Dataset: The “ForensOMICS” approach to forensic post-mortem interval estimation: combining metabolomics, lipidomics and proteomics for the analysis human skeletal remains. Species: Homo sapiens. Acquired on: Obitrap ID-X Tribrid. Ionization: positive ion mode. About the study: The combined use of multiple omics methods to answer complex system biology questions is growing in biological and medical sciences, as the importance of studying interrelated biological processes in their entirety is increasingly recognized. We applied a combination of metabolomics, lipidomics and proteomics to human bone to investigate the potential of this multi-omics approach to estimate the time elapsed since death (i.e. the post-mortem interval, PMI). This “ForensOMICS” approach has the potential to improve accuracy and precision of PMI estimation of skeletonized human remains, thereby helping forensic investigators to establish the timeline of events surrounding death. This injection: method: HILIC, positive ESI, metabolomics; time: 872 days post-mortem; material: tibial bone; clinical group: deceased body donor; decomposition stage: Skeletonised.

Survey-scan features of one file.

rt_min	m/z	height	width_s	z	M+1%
0.08	479.6420	5.0e4	2	-	-
0.12	173.4594	2.5e5	4	-	-
0.20	569.0672	5.5e4	3	-	-
0.20	423.7760	4.3e4	3	-	-
0.33	173.4583	1.6e5	3	-	-
0.33	581.7009	1.3e5	9	-	-
0.33	800.5583	8.7e4	5	-	-
0.33	626.0616	8.6e4	3	-	-
0.33	722.5074	7.6e4	2	-	-
0.33	668.9816	6.9e4	2	-	-
0.33	582.3693	6.8e4	4	-	-
0.33	822.5712	6.8e4	2	-	-
0.33	646.9692	6.7e4	2	-	-
0.33	519.0407	5.9e4	5	-	-
0.33	494.3179	5.9e4	3	-	-
0.33	923.6352	5.4e4	8	-	-
0.33	627.1000	5.3e4	4	-	-
0.33	798.4994	5.1e4	2	-	-
0.33	370.7352	4.9e4	3	-	-
0.33	173.0779	4.8e4	14	-	-
0.33	640.7368	4.7e4	3	-	-
0.33	950.7222	4.3e4	4	-	-
0.33	655.4127	4.1e4	9	-	-
0.33	700.4250	3.9e4	2	-	-
0.33	888.1087	3.8e4	10	-	-
0.36	644.4073	4.1e4	18	-	-
0.38	567.6943	7.4e4	4	-	-
0.38	665.7947	4.5e4	8	-	-
0.45	539.7169	4.4e4	5	-	-
0.47	636.4442	7.8e4	3	3	109
0.47	819.5081	7.8e4	4	1	31
0.47	508.9928	7.2e4	5	-	-
0.47	732.4586	6.7e4	3	-	-
0.47	668.9817	5.4e4	13	-	-
0.47	658.5082	4.1e4	5	-	-
0.47	627.4347	3.9e4	21	-	-
0.49	583.7428	4.5e4	25	-	-
0.53	863.5347	5.0e4	14	-	-
0.56	655.4120	6.4e4	5	-	-
0.61	173.4605	9.7e4	3	-	-
0.67	525.0414	4.0e4	25	-	-
0.71	173.4581	1.3e5	3	-	-
0.71	735.0210	6.3e4	3	-	-
0.71	710.4470	5.1e4	3	-	-
0.77	173.4588	3.1e5	3	-	-
0.77	519.3753	4.6e4	7	-	-
0.82	146.9798	2.2e5	54	-	-
0.82	223.1169	4.5e4	6	-	-
0.82	370.7353	3.9e4	11	-	-
0.89	508.9930	7.3e4	7	-	-
0.89	240.1797	5.4e4	3	-	-
0.89	354.2843	4.9e4	9	-	-
0.89	519.0408	4.8e4	17	-	-
0.89	651.7883	4.7e4	14	-	-
0.89	629.4693	4.0e4	5	-	-
0.89	378.3575	3.8e4	14	-	-
0.89	483.4077	3.8e4	13	-	-
0.90	612.7589	4.6e4	9	-	-
0.91	173.4602	1.9e5	2	-	-
0.91	627.4356	5.3e4	4	-	-
0.95	145.0967	4.0e5	48	-	-
0.95	501.3814	4.2e4	6	-	-
0.95	328.2320	7.1e4	9	-	-
0.95	416.2848	3.9e4	9	-	-
0.96	607.4556	3.9e4	10	-	-
1.06	173.4592	1.9e5	5	-	-
1.06	552.6849	1.4e5	13	-	-
1.06	607.4283	1.3e5	6	-	-
1.06	583.4085	9.6e4	8	-	-
1.06	666.1292	8.7e4	2	-	-
1.06	797.4954	8.3e4	6	-	-
1.06	598.0840	8.1e4	4	-	-
1.06	817.6414	7.8e4	2	-	-
1.06	284.2060	7.6e4	7	-	-
1.06	651.1193	7.4e4	4	-	-
1.06	819.5084	7.4e4	2	2	87
1.06	688.4330	6.9e4	3	-	-
1.06	372.2589	5.8e4	6	-	-
1.06	822.5708	5.5e4	6	-	-
1.06	788.4773	5.1e4	4	-	-
1.06	637.1129	4.9e4	10	-	-
1.06	509.6977	4.6e4	5	-	-
1.06	598.4180	4.3e4	4	-	-
1.06	732.4591	4.2e4	24	-	-
1.06	727.5243	3.9e4	5	-	-
1.06	885.5463	3.9e4	4	-	-
1.06	945.6480	3.8e4	9	-	-
1.12	627.1001	4.1e4	3	-	-
1.12	655.4128	4.0e4	2	-	-
1.17	173.4598	2.6e5	2	-	-
1.17	543.3388	4.3e4	8	2	45
1.17	364.3415	3.9e4	13	-	-
1.17	269.2103	3.8e4	6	-	-
1.27	731.9583	9.5e4	15	-	-
1.27	624.9555	5.5e4	6	-	-
1.27	422.3834	5.0e4	3	-	-
1.27	842.0230	5.0e4	7	-	-
1.27	776.4846	4.7e4	7	-	-
1.27	965.7155	4.7e4	5	-	-
1.27	521.7712	4.1e4	9	-	-
1.27	629.4696	3.9e4	3	-	-
1.29	519.0412	4.7e4	7	-	-
1.33	173.4589	1.4e5	2	-	-
1.33	467.3002	9.6e4	8	-	-
1.37	554.0577	1.2e5	6	-	-
1.37	511.3262	8.2e4	10	-	-
1.37	688.4329	5.9e4	3	-	-
1.37	583.7426	4.9e4	5	-	-
1.37	525.0416	4.7e4	10	-	-
1.37	284.1777	3.8e4	5	-	-
1.42	508.9929	5.1e4	11	-	-
1.51	533.7164	1.4e5	18	-	-
1.51	505.0895	4.9e4	3	-	-
1.51	240.1798	4.0e4	5	-	-
1.51	578.7458	3.8e4	9	-	-
1.52	668.0728	4.4e4	5	-	-
1.56	549.0606	8.9e4	13	-	-
1.56	843.5809	7.0e4	15	1	42
1.56	640.7367	6.3e4	6	-	-
1.56	564.0702	4.2e4	6	-	-
1.56	705.5108	4.1e4	3	-	-
1.56	776.4837	3.9e4	12	-	-
1.56	946.1508	3.9e4	11	-	-
1.56	597.0450	3.9e4	15	-	-
1.59	491.2907	4.7e4	5	-	-
1.61	758.2197	3.8e5	3	1	46
1.61	792.6036	3.2e5	5	1	51
1.61	736.5410	2.2e5	5	1	59
1.61	750.4051	2.1e5	3	1	33
1.61	832.2379	1.7e5	5	1	60
1.61	750.5192	1.1e5	5	1	58
1.61	581.7015	9.1e4	3	-	-
1.61	907.2573	7.4e4	5	1	73
1.61	980.2760	5.5e4	4	1	75
1.61	694.4937	5.2e4	3	-	-
1.61	584.4713	4.0e4	6	-	-
1.62	934.6375	3.0e5	6	1	55
1.62	707.4918	8.2e4	4	-	-
1.62	906.2572	6.3e4	4	-	-
1.62	764.5692	4.4e4	3	-	-
1.62	682.1770	4.4e4	2	-	-
1.62	779.5800	4.3e4	4	-	-
1.63	644.4895	1.5e5	5	-	-
1.63	706.4928	7.6e4	6	-	-
1.63	699.5925	7.5e4	2	-	-
1.63	149.2131	4.6e4	3	-	-
1.64	631.4944	8.1e4	3	1	60
1.64	927.1869	6.1e4	3	-	-
1.64	898.1664	5.6e4	4	-	-
1.64	721.1997	5.6e4	5	-	-
1.64	810.5999	4.9e4	3	-	-
1.65	638.5197	1.4e5	4	-	-
1.65	580.4765	1.1e5	5	-	-
1.65	668.5302	8.2e4	4	-	-
1.65	750.5520	6.7e4	3	-	-
1.65	506.4403	6.1e4	3	-	-
1.65	492.4252	5.8e4	2	-	-
1.65	165.8657	4.5e4	3	-	-
1.65	170.1225	4.3e4	4	-	-
1.65	586.4371	3.6e5	5	-	-
1.65	682.5447	2.2e5	5	-	-
1.65	726.5706	2.1e5	6	1	49
1.65	478.4098	1.4e5	4	-	-
1.65	624.5040	1.4e5	3	1	45
1.65	682.5804	1.4e5	5	-	-
1.65	522.4354	1.3e5	5	-	-
1.65	566.4607	1.3e5	3	-	-
1.65	518.3681	1.3e5	3	-	-
1.65	473.3174	1.3e5	5	-	-
1.65	550.4667	1.2e5	3	-	-
1.65	536.4509	1.0e5	5	-	-
1.65	489.3128	1.0e5	3	-	-
1.65	869.1458	9.8e4	4	-	-
1.65	607.3898	8.4e4	5	-	-
1.65	839.6235	8.4e4	5	2	113
1.65	712.5553	7.6e4	4	-	-
1.65	784.6495	7.2e4	3	-	-
1.65	623.3846	7.0e4	6	-	-
1.65	828.6760	6.6e4	3	-	-
1.65	508.4198	5.8e4	2	-	-
1.65	687.5086	5.5e4	3	-	-
1.65	740.5864	4.1e4	3	-	-
1.65	170.1182	4.0e4	4	-	-
1.66	756.6178	4.6e5	6	-	-
1.66	492.3229	3.1e5	4	1	33
1.66	563.5013	2.8e5	3	-	-
1.66	601.4815	2.4e5	6	1	28
1.66	475.2964	2.3e5	5	-	-
1.66	814.6597	1.5e5	4	1	51
1.66	726.6076	1.4e5	4	1	58
1.66	565.5164	7.0e4	3	-	-
1.67	610.5242	4.8e5	6	1	44
1.67	674.4612	4.1e5	3	1	37
1.67	712.5917	4.0e5	6	-	-
1.67	499.3960	3.3e5	5	-	-
1.67	594.5068	2.8e5	5	-	-
1.67	624.5394	2.5e5	7	1	40
1.67	888.6965	1.9e5	5	-	-
1.67	562.4896	1.9e5	4	-	-
1.67	770.6341	1.9e5	4	1	48
